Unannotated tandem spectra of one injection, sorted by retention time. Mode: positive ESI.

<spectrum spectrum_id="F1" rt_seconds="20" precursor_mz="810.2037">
<mz_array>371.055 616.178 810.208</mz_array>
<intensity_array>11 100 93</intensity_array>
</spectrum>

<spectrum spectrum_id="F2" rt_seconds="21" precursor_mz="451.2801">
<mz_array>59.063 137.045 165.065 183.076 195.034 227.118 257.135 269.088 273.123 315.155 393.208 416.235 416.263 434.172</mz_array>
<intensity_array>23 100 16 77 19 59 11 53 29 13 10 15 7 55</intensity_array>
</spectrum>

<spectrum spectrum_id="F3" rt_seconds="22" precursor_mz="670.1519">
<mz_array>135.002 227.119 268.999 299.008 329.017 364.001 416.236 434.173 451.212 451.256 528.061 609.992 610.093 611.255</mz_array>
<intensity_array>10 9 16 22 7 7 8 15 100 35 7 9 7 20</intensity_array>
</spectrum>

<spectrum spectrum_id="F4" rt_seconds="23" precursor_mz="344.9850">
<mz_array>104.991 150.975 180.978 181.021 186.994 217.014 217.081 239.001 262.982 268.997 299.010 299.125 344.984</mz_array>
<intensity_array>21 9 4 16 14 19 6 18 100 12 37 5 70</intensity_array>
</spectrum>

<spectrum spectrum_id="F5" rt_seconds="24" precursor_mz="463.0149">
<mz_array>135.002 186.995 202.969 217.006 268.998 284.972 299.009 366.977 433.004 448.978 463.017</mz_array>
<intensity_array>54 12 26 8 25 71 100 5 10 24 17</intensity_array>
</spectrum>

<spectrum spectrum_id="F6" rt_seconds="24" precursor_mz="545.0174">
<mz_array>135.002 186.995 202.970 268.999 284.972 299.009 366.976 381.013 433.008 448.979 463.016 515.008 530.981 545.019</mz_array>
<intensity_array>34 19 27 41 70 100 17 10 22 39 36 15 40 60</intensity_array>
</spectrum>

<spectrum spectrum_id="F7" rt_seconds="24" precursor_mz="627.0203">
<mz_array>135.002 186.995 268.998 284.975 299.009 351.002 433.006 463.016 515.005 530.977 545.017 597.012 627.023</mz_array>
<intensity_array>11 43 100 5 61 9 73 30 44 8 32 45 28</intensity_array>
</spectrum>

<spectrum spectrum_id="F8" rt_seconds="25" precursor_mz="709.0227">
<mz_array>186.995 268.998 299.008 351.002 433.005 463.017 515.010 545.018 597.010 627.016 634.180 679.014 679.180 709.023</mz_array>
<intensity_array>19 100 26 11 60 18 77 28 15 7 9 50 28 25</intensity_array>
</spectrum>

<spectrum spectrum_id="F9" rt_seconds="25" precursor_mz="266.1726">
<mz_array>152.108 186.995 187.094 224.138 266.172</mz_array>
<intensity_array>16 100 5 11 89</intensity_array>
</spectrum>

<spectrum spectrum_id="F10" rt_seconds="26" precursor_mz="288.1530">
<mz_array>57.071 59.063 186.995 187.013 224.139 235.171 266.100 266.111 266.126 266.171 266.198 266.218 271.191 288.156</mz_array>
<intensity_array>5 10 49 8 7 12 5 7 18 100 11 26 8 52</intensity_array>
</spectrum>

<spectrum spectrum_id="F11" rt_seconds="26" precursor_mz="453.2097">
<mz_array>202.969 259.065 262.980 269.000 284.971 344.985 356.268 366.970 367.257 371.122 426.991 427.195 427.256 453.209</mz_array>
<intensity_array>11 6 70 8 31 100 9 14 6 13 15 9 6 54</intensity_array>
</spectrum>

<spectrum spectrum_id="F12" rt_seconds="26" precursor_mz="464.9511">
<mz_array>136.939 202.968 218.942 262.980 268.994 284.974 300.947 301.042 344.984 426.985 427.195 453.157 453.209 453.260</mz_array>
<intensity_array>16 16 11 63 15 36 24 10 100 14 17 22 98 40</intensity_array>
</spectrum>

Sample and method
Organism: Rattus norvegicus
Preparation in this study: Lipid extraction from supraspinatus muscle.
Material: supraspinatus muscle
Time: 30 days after surgery
Health: rotator cuff tear
Setting: right shoulder
Study: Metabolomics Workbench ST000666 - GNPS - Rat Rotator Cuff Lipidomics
